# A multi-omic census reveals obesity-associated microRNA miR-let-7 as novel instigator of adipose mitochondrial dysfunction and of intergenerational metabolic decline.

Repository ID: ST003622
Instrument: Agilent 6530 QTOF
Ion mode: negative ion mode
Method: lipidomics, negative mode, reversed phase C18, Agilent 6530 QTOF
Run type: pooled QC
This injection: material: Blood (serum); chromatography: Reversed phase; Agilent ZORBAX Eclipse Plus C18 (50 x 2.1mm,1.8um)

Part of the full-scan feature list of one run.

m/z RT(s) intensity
447.215 59 1.2e3
169.013 59 1.2e3
209.154 60 2.5e3
306.026 60 2.0e3
733.468 60 2.0e3
219.005 60 1.8e3
300.010 60 1.6e3
645.374 60 1.4e3
734.462 60 1.2e3
431.195 60 1.1e3
616.316 60 1.1e3
235.169 60 2.6e3
563.331 60 2.6e3
419.273 60 2.0e3
197.050 60 1.9e3
565.327 60 1.8e3
298.244 60 1.8e3
766.356 60 1.7e3
267.178 60 1.7e3
101.020 60 1.5e3
1080.005 60 1.4e3
598.345 60 1.4e3
185.041 60 1.2e3
654.306 60 1.1e3
475.218 61 3.1e3
373.043 61 2.3e3
121.031 61 1.8e3
510.306 61 1.2e3
831.561 61 1.2e3
280.102 61 1.1e3
564.329 61 2.8e3
303.156 61 2.0e3
567.332 61 1.1e3
568.330 62 3.1e3
505.303 62 2.6e3
294.180 62 2.2e3
599.356 62 2.0e3
135.030 62 1.8e3
186.039 62 1.2e3
762.439 62 1.2e3
220.081 62 1.1e3
221.154 62 3.1e3
451.268 62 1.7e3
817.200 62 1.3e3
185.154 63 2.5e3
1179.679 63 2.3e3
689.434 63 2.2e3
1641.008 63 1.4e3
774.445 63 1.4e3
161.045 63 1.3e3
231.979 63 1.3e3
183.007 63 1.2e3
1261.682 63 1.2e3
447.211 63 1.2e3
176.056 63 1.1e3
608.355 63 2.8e3
138.020 63 1.7e3
128.033 63 1.6e3
800.422 63 1.6e3
459.254 63 1.5e3
709.366 63 1.4e3
1043.610 63 1.4e3
1617.006 63 1.3e3
561.308 63 1.3e3
527.305 63 1.2e3
720.434 63 1.1e3
225.145 63 1.1e3
425.234 64 2.7e3
583.296 64 2.4e3
1169.679 64 1.7e3
267.158 64 1.5e3
601.342 64 1.5e3
530.319 64 1.5e3
1228.681 64 1.3e3
718.412 64 2.3e3
1203.681 64 2.1e3
449.151 64 1.4e3
760.339 65 2.6e3
645.403 65 2.1e3
607.306 65 1.9e3
483.244 65 1.5e3
603.610 65 1.5e3
279.228 65 2.5e3
708.353 66 3.3e3
239.064 66 2.8e3
675.415 66 2.1e3
729.386 66 1.6e3
415.304 66 1.4e3
447.216 66 1.3e3
598.326 66 1.3e3
407.246 66 1.1e3
513.302 66 1.1e3
351.214 66 3.2e3
674.391 66 2.8e3
299.258 66 2.4e3
730.412 66 2.0e3
269.089 66 2.0e3
433.062 66 1.9e3
612.329 66 1.5e3
369.210 66 1.4e3
676.395 66 1.4e3
381.248 66 1.3e3
280.157 66 1.2e3
664.287 66 1.2e3
128.036 66 1.1e3
202.033 66 1.1e3
422.142 66 1.1e3
375.181 67 2.0e3
607.287 67 1.9e3
670.385 67 1.6e3
1019.607 67 1.4e3
373.038 67 1.4e3
220.082 67 1.3e3
646.391 67 1.3e3
607.352 67 1.2e3
314.980 67 1.2e3
403.223 67 1.1e3
400.146 67 3.0e3
300.010 67 1.7e3
311.170 67 1.5e3
397.234 67 1.3e3
233.020 67 1.2e3
174.001 67 1.2e3
309.175 68 2.9e3
559.291 68 2.4e3
697.360 68 2.4e3
756.394 68 2.2e3
511.308 68 2.0e3
519.289 68 1.6e3
133.033 68 1.5e3
652.380 68 1.5e3
292.194 68 1.1e3
606.359 68 2.8e3
155.004 68 2.4e3
475.235 68 2.3e3
291.010 68 2.0e3
352.213 68 1.8e3
239.121 68 1.5e3
219.002 68 1.3e3
534.288 68 1.2e3
686.376 69 2.9e3
181.008 69 2.4e3
335.207 69 1.3e3
601.374 69 3.0e3
526.291 69 2.9e3
800.355 69 1.6e3
415.298 69 1.3e3
387.181 70 1.1e3
173.080 70 1.1e3
585.354 70 1.6e3
337.230 70 1.4e3
241.212 70 1.3e3
1295.686 70 1.1e3
794.341 71 2.4e3
435.253 71 1.8e3
1627.010 71 1.6e3
1289.669 71 1.5e3
269.133 71 1.3e3
212.099 71 1.2e3
558.345 71 2.6e3
1213.684 71 2.6e3
600.351 71 1.4e3
734.320 71 1.1e3
1207.668 72 2.4e3
532.311 72 1.6e3
592.307 72 1.5e3
240.975 72 2.0e3
515.265 72 1.6e3
761.448 72 1.5e3
687.384 72 1.4e3
467.285 72 1.3e3
335.211 72 1.1e3
531.335 73 2.7e3
1571.022 73 1.6e3
612.319 73 1.3e3
1100.696 73 1.7e3
615.365 73 1.7e3
473.258 73 1.3e3
340.122 73 1.2e3
303.000 74 1.9e3
172.031 74 1.7e3
503.295 74 1.5e3
249.976 74 1.5e3
592.300 74 1.4e3
101.022 74 1.2e3
292.029 74 3.3e3
441.265 74 1.8e3
253.032 74 1.7e3
1157.694 74 1.7e3
219.004 74 1.4e3
490.284 74 1.2e3
947.609 75 1.9e3
203.027 75 1.5e3
723.383 75 1.4e3
469.278 75 1.2e3
744.376 76 1.7e3
431.229 76 1.6e3
151.001 76 1.2e3
471.233 76 1.2e3
295.226 76 3.2e3
